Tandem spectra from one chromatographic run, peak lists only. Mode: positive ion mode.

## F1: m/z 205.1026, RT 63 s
top (over 60%) | 118.070,143.077
high (25 to 60%) | 115.059,117.063,142.070,144.084,146.065
mid (5 to 25%) | 130.071,132.085,170.064

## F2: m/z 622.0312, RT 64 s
top (over 60%) | 622.030
mid (5 to 25%) | 393.974,475.992,477.992,540.007
low (up to 5%) | 331.955,351.962,413.974,455.987,558.015

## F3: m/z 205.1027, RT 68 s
top (over 60%) | 118.070,143.077
high (25 to 60%) | 115.059,142.070,144.084,146.064
mid (5 to 25%) | 117.064,130.070,132.085,170.065

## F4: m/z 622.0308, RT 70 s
top (over 60%) | 622.031
mid (5 to 25%) | 475.998,477.988,540.007,558.019
low (up to 5%) | 125.996,331.958,393.971,413.977,455.987

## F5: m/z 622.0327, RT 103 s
top (over 60%) | 622.030
mid (5 to 25%) | 477.990,540.006
low (up to 5%) | 331.958,351.964,393.970,413.974,455.990,475.995,558.015

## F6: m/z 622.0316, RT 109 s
top (over 60%) | 622.030
mid (5 to 25%) | 477.988,540.008
low (up to 5%) | 331.957,393.972,413.976,415.978,455.989,475.992,558.018

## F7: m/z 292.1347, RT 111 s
top (over 60%) | 146.064,188.075
mid (5 to 25%) | 118.070,130.069,136.079,144.088,147.068,159.095,170.066,189.079

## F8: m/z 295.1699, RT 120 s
top (over 60%) | 136.080
high (25 to 60%) | 119.055
mid (5 to 25%) | 91.058,137.083
low (up to 5%) | 107.055,118.073

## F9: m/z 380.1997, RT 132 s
top (over 60%) | 272.138
high (25 to 60%) | 315.182,375.182
mid (5 to 25%) | 130.054,183.130,200.154,213.090,227.119,255.116,273.144

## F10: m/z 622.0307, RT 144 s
top (over 60%) | 622.031
mid (5 to 25%) | 393.972,477.988,540.008,558.016
low (up to 5%) | 331.959,351.963,413.977,415.972,475.996

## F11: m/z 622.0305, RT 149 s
top (over 60%) | 622.032
mid (5 to 25%) | 540.008
low (up to 5%) | 331.962,351.963,393.973,413.979,455.989,475.996,477.992,558.019

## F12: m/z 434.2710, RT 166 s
top (over 60%) | 129.108,244.134
high (25 to 60%) | 147.082,216.139,256.171,297.196,315.209
mid (5 to 25%) | 169.136,198.128,353.225

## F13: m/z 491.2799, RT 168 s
top (over 60%) | 229.158,263.143
high (25 to 60%) | 136.081
mid (5 to 25%) | 183.153,211.148,230.162,233.134,235.149,245.132,264.146

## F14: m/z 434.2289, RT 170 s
top (over 60%) | 110.076,129.108,263.143
high (25 to 60%) | 120.085,176.123,226.123,244.136
mid (5 to 25%) | 207.155,251.152,355.166

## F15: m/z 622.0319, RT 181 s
top (over 60%) | 622.032
mid (5 to 25%) | 393.972,477.990,540.008
low (up to 5%) | 331.958,413.977,415.976,455.989,475.992,558.018

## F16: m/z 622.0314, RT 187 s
top (over 60%) | 622.031
mid (5 to 25%) | 393.971,477.990,540.007
low (up to 5%) | 189.091,331.960,413.980,455.992,475.993,558.017

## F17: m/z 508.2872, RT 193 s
top (over 60%) | 229.159
high (25 to 60%) | 136.081,217.137,244.171,337.225
mid (5 to 25%) | 155.087,183.152,230.162,249.163,365.220

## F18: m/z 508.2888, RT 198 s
top (over 60%) | 217.138,244.169,337.225
high (25 to 60%) | 136.081,155.086,183.153,252.138,365.222
mid (5 to 25%) | 233.133,245.140

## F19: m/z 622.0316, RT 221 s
top (over 60%) | 622.031
mid (5 to 25%) | 540.007,558.016
low (up to 5%) | 318.182,331.958,393.974,413.981,455.987,475.996,477.989

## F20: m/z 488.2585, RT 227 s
top (over 60%) | 116.076,129.107,217.138,226.158,227.107
high (25 to 60%) | 120.086,136.079,169.139,240.139,245.133

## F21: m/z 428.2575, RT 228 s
top (over 60%) | 298.180,397.245
high (25 to 60%) | 169.138,171.119,197.133,199.112,263.143,280.170,296.200
mid (5 to 25%) | 369.251

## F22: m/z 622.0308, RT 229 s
top (over 60%) | 622.031
mid (5 to 25%) | 393.972,477.990,540.008,558.019
low (up to 5%) | 331.958,413.980,415.977,455.989,475.994

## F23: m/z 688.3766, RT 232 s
top (over 60%) | 169.138,338.137
high (25 to 60%) | 197.131,409.210,437.204
mid (5 to 25%) | 116.077,155.086,170.141,339.141,438.207

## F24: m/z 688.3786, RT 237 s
top (over 60%) | 169.138,338.138,409.208
high (25 to 60%) | 437.203
mid (5 to 25%) | 116.076,155.087,170.141,197.131,339.142,410.223

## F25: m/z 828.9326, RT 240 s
top (over 60%) | 341.186
high (25 to 60%) | 244.133
mid (5 to 25%) | 209.096,226.123,323.173,342.187,395.229,434.204,526.267,673.339

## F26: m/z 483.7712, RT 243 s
top (over 60%) | 169.138,197.132,263.142,296.200
high (25 to 60%) | 310.145,360.195,395.266,409.210
mid (5 to 25%) | 297.204,381.215

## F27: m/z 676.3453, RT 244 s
top (over 60%) | 263.142
mid (5 to 25%) | 104.055,120.085,209.097,217.136,226.159,245.135,264.145,326.177,376.171

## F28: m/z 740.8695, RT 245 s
top (over 60%) | 263.142
high (25 to 60%) | 217.138,226.158
mid (5 to 25%) | 185.095,197.134,233.099,245.134,261.097,264.147,326.174

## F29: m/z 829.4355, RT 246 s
top (over 60%) | 341.186
high (25 to 60%) | 226.123,244.134,342.188
mid (5 to 25%) | 209.096,360.195,395.229,434.204,526.275,673.335

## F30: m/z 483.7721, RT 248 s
top (over 60%) | 169.137,197.132,263.143,296.201
high (25 to 60%) | 360.194,395.266
mid (5 to 25%) | 264.142,310.144,381.215,409.209

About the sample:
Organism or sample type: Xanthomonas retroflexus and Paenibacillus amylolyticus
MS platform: microTOF LC
Sample: treatment: co-culture interaction zone; medium: 50% tryptic soy agar; time: 48 h; extract: pooled methanol, butanol and ethyl acetate
Dataset: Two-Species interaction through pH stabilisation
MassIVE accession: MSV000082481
